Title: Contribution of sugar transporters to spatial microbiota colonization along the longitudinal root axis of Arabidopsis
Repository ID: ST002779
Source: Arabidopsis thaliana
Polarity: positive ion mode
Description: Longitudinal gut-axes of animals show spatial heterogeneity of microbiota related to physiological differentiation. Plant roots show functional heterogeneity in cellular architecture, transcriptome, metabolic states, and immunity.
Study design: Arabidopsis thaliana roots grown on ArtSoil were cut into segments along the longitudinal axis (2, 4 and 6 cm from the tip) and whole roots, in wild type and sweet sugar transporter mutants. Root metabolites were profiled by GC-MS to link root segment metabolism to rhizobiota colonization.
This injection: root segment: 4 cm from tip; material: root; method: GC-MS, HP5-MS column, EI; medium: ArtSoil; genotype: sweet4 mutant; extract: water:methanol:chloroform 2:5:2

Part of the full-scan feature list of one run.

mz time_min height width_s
98.0 14.59 2.3e3 2
269.0 14.59 2.1e3 2
290.1 14.59 2.1e3 2
168.0 14.59 1.8e3 1
115.0 14.60 1.2e4 2
246.1 14.60 1.2e4 2
242.1 14.60 1.0e4 2
288.1 14.60 1.0e4 1
260.1 14.60 9.8e3 2
257.1 14.60 7.2e3 2
70.0 14.60 6.3e3 2
329.1 14.60 6.3e3 2
156.1 14.60 5.9e3 2
199.0 14.60 4.7e3 2
228.1 14.60 4.4e3 2
285.1 14.60 4.2e3 2
114.0 14.60 4.1e3 2
185.0 14.60 3.4e3 2
304.1 14.60 2.9e3 2
341.1 14.60 2.6e3 2
170.0 14.60 2.5e3 2
286.1 14.60 2.1e3 2
88.0 14.60 2.0e3 3
256.1 14.60 1.9e3 2
364.1 14.61 2.8e3 2
226.1 14.61 1.7e3 2
403.2 14.63 6.3e3 2
404.2 14.64 2.8e3 2
505.2 14.64 1.8e3 2
520.3 14.64 9.3e3 2
503.3 14.64 5.7e3 2
160.0 14.65 2.9e3 2
236.0 14.67 2.5e3 2
422.2 14.68 2.0e3 2
435.2 14.68 1.8e3 3
361.1 14.69 1.9e3 3
146.1 14.69 7.0e3 3
271.1 14.69 2.6e3 3
379.1 14.69 1.8e3 2
295.1 14.70 7.1e3 2
290.1 14.70 3.6e3 2
287.1 14.70 1.8e3 2
433.2 14.74 3.3e3 2
241.1 14.74 3.5e3 4
249.0 14.74 1.9e3 3
186.1 14.75 1.4e4 2
142.0 14.75 1.3e4 2
215.1 14.75 1.3e4 2
116.0 14.75 1.2e4 2
245.1 14.75 1.1e4 2
247.1 14.75 1.0e4 2
265.1 14.75 8.5e3 2
331.1 14.75 7.9e3 3
235.1 14.75 7.3e3 2
358.2 14.75 7.2e3 2
260.1 14.75 6.8e3 2
88.0 14.75 6.5e3 2
87.0 14.75 6.3e3 3
86.0 14.75 5.8e3 3
209.1 14.75 5.8e3 2
214.1 14.75 5.5e3 2
187.0 14.75 5.4e3 2
334.1 14.75 5.3e3 2
448.2 14.75 5.3e3 2
330.1 14.75 5.0e3 2
70.0 14.75 4.9e3 2
151.0 14.75 4.7e3 2
67.0 14.75 4.7e3 3
85.0 14.75 4.6e3 2
200.1 14.75 4.5e3 2
61.0 14.75 4.3e3 2
97.0 14.75 3.8e3 3
346.1 14.75 3.8e3 2
198.1 14.75 3.3e3 2
185.0 14.75 3.2e3 2
112.0 14.75 2.9e3 2
236.0 14.75 2.8e3 2
111.0 14.75 2.7e3 3
286.1 14.75 2.7e3 2
350.1 14.75 2.6e3 2
335.1 14.75 2.3e3 2
288.1 14.75 2.0e3 2
523.3 14.75 2.0e3 2
337.1 14.75 1.9e3 2
267.0 14.75 1.7e3 2
210.1 14.75 1.6e4 2
83.0 14.75 1.5e4 2
343.1 14.75 1.5e4 2
275.1 14.75 1.5e4 2
145.0 14.75 1.4e4 2
332.2 14.75 1.3e4 2
202.1 14.75 1.3e4 2
243.1 14.75 1.3e4 2
276.1 14.75 1.3e4 2
128.1 14.75 1.2e4 2
115.0 14.75 1.2e4 3
366.2 14.75 1.2e4 2
344.2 14.75 1.2e4 2
466.3 14.75 1.1e4 2
279.1 14.75 1.1e4 2
